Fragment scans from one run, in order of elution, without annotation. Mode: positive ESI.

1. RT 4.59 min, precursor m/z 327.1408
[327.141, 100.0]
[193.120, 10.5]
[325.111, 9.0]
[308.218, 8.6]
[130.046, 7.8]
[195.135, 6.9]
[279.255, 6.7]
[253.059, 6.6]
[264.222, 6.5]
[325.271, 6.5]
[251.136, 6.1]
[320.163, 5.7]
[311.245, 5.0]
[325.201, 4.8]

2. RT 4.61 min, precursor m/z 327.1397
[327.141, 100.0]
[240.228, 92.7]
[310.169, 57.7]
[225.187, 56.9]
[245.181, 54.7]
[149.100, 52.5]
[285.282, 45.3]
[283.154, 44.5]
[325.138, 44.5]
[139.111, 40.1]
[219.064, 38.0]
[325.285, 38.0]
[294.276, 37.2]
[310.209, 37.2]

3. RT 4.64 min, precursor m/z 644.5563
[240.232, 100.0]
[343.291, 69.1]
[241.238, 25.5]
[365.285, 16.4]
[344.293, 9.9]
[227.121, 9.7]
[185.086, 8.9]
[167.072, 7.8]
[247.126, 7.6]
[368.204, 7.0]
[419.265, 7.0]
[225.020, 6.2]
[239.053, 6.1]
[462.063, 6.1]

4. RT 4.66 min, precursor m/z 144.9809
[144.985, 100.0]
[121.968, 49.5]
[103.955, 41.3]
[85.058, 10.9]
[123.161, 4.1]

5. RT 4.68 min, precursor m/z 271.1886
[271.186, 100.0]
[137.131, 53.1]
[240.240, 48.7]
[229.213, 47.5]
[81.067, 25.3]
[155.146, 24.9]
[95.085, 24.7]
[225.154, 14.6]
[253.177, 12.3]
[247.228, 11.7]
[269.260, 10.7]
[109.103, 10.2]
[207.092, 10.2]
[235.122, 10.2]

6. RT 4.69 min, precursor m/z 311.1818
[311.180, 100.0]
[309.169, 13.1]
[293.205, 11.0]
[309.124, 9.2]
[161.099, 8.0]
[195.065, 7.3]
[197.119, 7.2]
[277.210, 7.0]
[271.260, 6.6]
[251.116, 6.2]
[99.047, 6.1]
[153.058, 6.0]
[117.101, 5.9]
[127.099, 5.9]

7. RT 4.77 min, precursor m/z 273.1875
[97.104, 100.0]
[105.053, 89.5]
[259.077, 81.6]
[201.076, 76.4]
[121.098, 69.8]
[256.265, 61.9]
[149.132, 59.2]
[125.088, 55.3]
[230.250, 54.0]
[241.086, 51.3]
[176.994, 22.4]
[217.176, 21.1]

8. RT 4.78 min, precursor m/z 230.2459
[147.084, 100.0]
[191.174, 61.7]

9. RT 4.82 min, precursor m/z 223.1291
[223.130, 100.0]
[125.135, 19.9]
[180.096, 15.6]

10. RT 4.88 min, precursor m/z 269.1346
[269.135, 100.0]
[211.201, 31.1]
[229.214, 22.7]
[251.198, 21.9]
[230.224, 21.1]
[255.122, 19.5]
[177.089, 19.2]
[153.127, 14.3]
[247.220, 13.8]
[234.127, 12.7]
[223.170, 11.6]
[252.264, 11.6]
[109.099, 10.5]
[226.252, 9.7]

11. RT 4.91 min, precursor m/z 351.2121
[351.212, 100.0]
[230.140, 20.8]
[335.228, 16.9]
[167.100, 16.1]
[291.095, 15.3]
[307.170, 12.3]
[188.155, 11.4]
[156.114, 10.6]
[259.206, 10.2]
[283.159, 6.6]
[263.123, 6.4]
[349.232, 5.9]

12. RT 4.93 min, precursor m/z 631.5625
[316.284, 100.0]
[317.283, 36.2]
[298.275, 17.9]
[280.262, 15.2]
[338.258, 11.4]
[195.109, 9.9]
[250.245, 9.7]
[339.263, 8.8]
[629.382, 8.1]
[263.241, 7.8]
[339.219, 7.5]
[279.251, 7.4]
[279.910, 7.2]
[595.390, 7.0]

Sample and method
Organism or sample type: Homo sapiens
Mass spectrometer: maXis
Study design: Skin swabs from the faces of 6 volunteers were profiled by MS/MS before and during daily use of a facial cleanser. Samples came from several face locations at a washout baseline and at several times after first use and after 2 weeks of use. The design tests how the cleanser changes the skin chemistry over time.
Preparation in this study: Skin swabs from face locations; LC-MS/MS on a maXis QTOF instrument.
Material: facial skin swab
Time: day 14, 88 hours after use
Treatment: Colgate facial cleanser
Dataset: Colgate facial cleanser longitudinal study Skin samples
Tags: Facial cleanser, skin, temporal
